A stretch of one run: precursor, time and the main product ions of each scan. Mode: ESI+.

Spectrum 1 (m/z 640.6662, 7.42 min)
**large (> 10 %)** 589.242, 590.275, 607.280, 608.287
**small (≤ 10 %)** 333.322, 477.274, 500.334, 591.258, 609.253, 609.748

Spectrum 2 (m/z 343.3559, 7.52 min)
**large (> 10 %)** 133.095, 300.061, 325.108, 326.129
**small (≤ 10 %)** 151.056, 193.030, 231.094, 279.059, 285.021, 297.073, 298.211, 301.046, 307.055, 324.153

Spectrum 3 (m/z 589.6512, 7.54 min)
**large (> 10 %)** 209.102, 322.151, 381.184, 393.198, 394.205, 506.287, 571.067
**small (≤ 10 %)** 181.151, 268.153, 323.002, 476.235, 553.181, 570.229, 572.105

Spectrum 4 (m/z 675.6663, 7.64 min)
**large (> 10 %)** 631.327, 632.277, 633.266, 657.300, 658.327
**small (≤ 10 %)** 571.318, 585.361, 586.314, 603.347, 613.327, 615.298, 629.382, 643.314, 647.396

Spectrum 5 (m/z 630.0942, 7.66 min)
**large (> 10 %)** 490.309, 500.297, 501.298, 557.308, 558.254, 585.292, 599.250, 601.263, 603.308, 604.348, 610.112, 611.305, 612.178, 613.265

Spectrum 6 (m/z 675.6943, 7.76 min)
**large (> 10 %)** 585.335, 613.323, 629.370, 631.325, 632.336, 647.377, 657.327, 658.293
**small (≤ 10 %)** 528.379, 586.329, 603.333, 633.292, 639.271, 648.297

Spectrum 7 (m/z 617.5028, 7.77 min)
**large (> 10 %)** 209.121, 322.145, 323.174, 393.206, 409.236, 421.169, 422.271
**small (≤ 10 %)** 181.121, 294.143, 296.076, 324.112, 581.156, 599.216, 600.038

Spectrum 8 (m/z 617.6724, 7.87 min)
**large (> 10 %)** 209.114, 322.164, 323.116, 393.204, 421.220, 422.241
**small (≤ 10 %)** 181.176, 294.120, 296.141, 394.197, 409.247, 534.216, 598.148, 599.181

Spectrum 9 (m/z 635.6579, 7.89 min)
**large (> 10 %)** 421.290, 617.324, 618.222
**small (≤ 10 %)** 322.168, 393.233, 422.283, 522.251, 607.376, 616.382

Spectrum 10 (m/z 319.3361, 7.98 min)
**large (> 10 %)** 231.041, 249.033, 267.091, 283.107, 284.123, 301.106, 302.073
**small (≤ 10 %)** 187.140, 203.105, 205.036, 217.116, 232.024, 257.128, 265.111

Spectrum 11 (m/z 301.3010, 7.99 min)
**large (> 10 %)** 217.043, 265.075, 283.112, 284.085
**small (≤ 10 %)** 187.050, 203.008, 215.048, 227.009, 229.041, 231.100, 241.034, 255.081, 257.152, 266.065

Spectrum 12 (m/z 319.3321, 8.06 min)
**large (> 10 %)** 231.047, 249.069, 267.065, 283.132, 284.091, 301.100, 302.102
**small (≤ 10 %)** 187.094, 205.045, 217.130, 255.147, 257.123, 265.100, 268.103

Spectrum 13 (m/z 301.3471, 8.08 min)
**large (> 10 %)** 217.067, 265.055, 283.072, 284.079
**small (≤ 10 %)** 187.080, 215.053, 218.071, 227.066, 229.100, 231.046, 241.084, 255.122, 257.137, 266.074

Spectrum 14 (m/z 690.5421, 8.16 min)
**large (> 10 %)** 373.040, 645.290, 654.123, 672.153, 673.089, 674.115
**small (≤ 10 %)** 372.125, 374.026, 602.100, 628.098, 646.344, 648.101, 655.172, 656.103

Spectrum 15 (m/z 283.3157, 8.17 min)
**large (> 10 %)** 213.022, 227.051, 241.053, 255.069, 256.141, 265.065, 266.074
**small (≤ 10 %)** 176.979, 189.078, 191.024, 203.007, 214.986, 223.043, 239.059

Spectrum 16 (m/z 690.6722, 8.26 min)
**large (> 10 %)** 373.042, 654.126, 655.159, 656.172, 672.158, 673.113, 674.141
**small (≤ 10 %)** 372.079, 374.056, 602.108, 604.120, 628.109, 645.389, 671.290

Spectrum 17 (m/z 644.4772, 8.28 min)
**large (> 10 %)** 334.270, 393.236, 394.256, 418.272, 419.257, 477.287, 478.273, 479.274
**small (≤ 10 %)** 333.267, 420.282, 480.298, 583.253, 584.270, 626.312

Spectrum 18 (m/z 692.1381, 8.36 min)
**large (> 10 %)** 330.098, 372.050, 373.048, 374.060, 375.082, 622.126, 654.091, 656.169, 658.121, 672.142, 673.112, 674.115, 675.119, 676.120

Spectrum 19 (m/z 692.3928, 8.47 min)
**large (> 10 %)** 372.054, 373.027, 654.116, 655.084, 672.149, 673.152, 674.100
**small (≤ 10 %)** 374.056, 375.065, 430.257, 602.099, 603.068, 656.101, 675.151

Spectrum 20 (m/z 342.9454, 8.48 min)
**large (> 10 %)** 316.131, 323.196, 325.130
**small (≤ 10 %)** 184.050, 193.039, 235.991, 240.248, 254.274, 282.989, 299.096, 307.138, 314.959, 318.084, 326.035

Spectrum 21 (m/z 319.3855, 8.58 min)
**large (> 10 %)** 205.019, 231.016, 265.081, 267.044, 283.099, 284.113, 301.117, 302.106
**small (≤ 10 %)** 187.019, 203.069, 217.095, 232.050, 249.043, 257.109

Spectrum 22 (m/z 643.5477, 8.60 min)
**large (> 10 %)** 273.127, 291.139, 299.065, 589.181, 590.231, 607.192, 608.207, 625.205, 626.183
**small (≤ 10 %)** 300.088, 317.110, 563.142, 571.292, 627.190

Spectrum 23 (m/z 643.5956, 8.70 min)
**large (> 10 %)** 291.166, 299.084, 317.121, 589.189, 590.227, 607.193, 608.233, 625.201, 626.237
**small (≤ 10 %)** 479.236, 591.327, 609.264, 623.193, 627.225

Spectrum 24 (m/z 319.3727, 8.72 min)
**large (> 10 %)** 231.066, 249.042, 267.038, 283.098, 284.113, 301.115, 302.111
**small (≤ 10 %)** 187.087, 205.033, 217.077, 232.037, 255.133, 257.109, 265.135

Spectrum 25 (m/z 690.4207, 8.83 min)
**large (> 10 %)** 373.027, 654.134, 655.121, 672.147, 673.112, 674.109
**small (≤ 10 %)** 372.059, 374.041, 602.093, 628.205, 648.134, 670.243, 671.182, 688.347

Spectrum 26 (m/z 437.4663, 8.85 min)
**large (> 10 %)** 173.080, 183.088, 198.061, 211.085, 212.113, 213.136, 269.265, 323.174, 341.192, 371.982, 418.033, 419.213, 421.294
**small (≤ 10 %)** 174.073

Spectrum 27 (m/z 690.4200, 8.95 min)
**large (> 10 %)** 372.050, 373.076, 374.071, 654.134, 655.131, 670.190, 672.131, 673.110
**small (≤ 10 %)** 392.135, 645.303, 648.086, 671.197, 674.165, 688.271

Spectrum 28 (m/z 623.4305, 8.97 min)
**large (> 10 %)** 271.082, 272.155, 289.076, 290.116, 299.089, 569.154, 587.129, 588.187, 605.193, 606.183
**small (≤ 10 %)** 273.096, 277.083, 281.066, 419.157

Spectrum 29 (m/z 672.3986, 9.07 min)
**large (> 10 %)** 319.158, 419.245, 420.212, 507.284, 508.243, 525.272, 584.288, 654.318
**small (≤ 10 %)** 484.260, 509.278, 585.383, 592.303, 636.302, 655.306

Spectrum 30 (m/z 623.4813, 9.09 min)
**large (> 10 %)** 271.089, 277.084, 289.100, 299.107, 305.062, 460.186, 461.221, 587.181, 588.173, 589.185, 604.260, 605.181, 606.159, 607.240

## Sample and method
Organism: Fungi
Acquired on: amaZon X
Study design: Crude extracts of many fungal strains isolated from plant root endosphere were profiled by UPLC-ESI-MS/MS for chemotaxonomy. Each run is a different strain in pure culture.
Preparation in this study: Crude extracts of fungal strains in pure culture analysed by UPLC-ESI-MS/MS on an amaZon X ion trap.
Method: UPLC-ESI-MS/MS, amaZon X
Material: crude extract of pure fungal culture
Setting: root endosphere isolate
Data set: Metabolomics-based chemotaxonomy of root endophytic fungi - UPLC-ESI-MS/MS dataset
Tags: Endophytes, Fungi
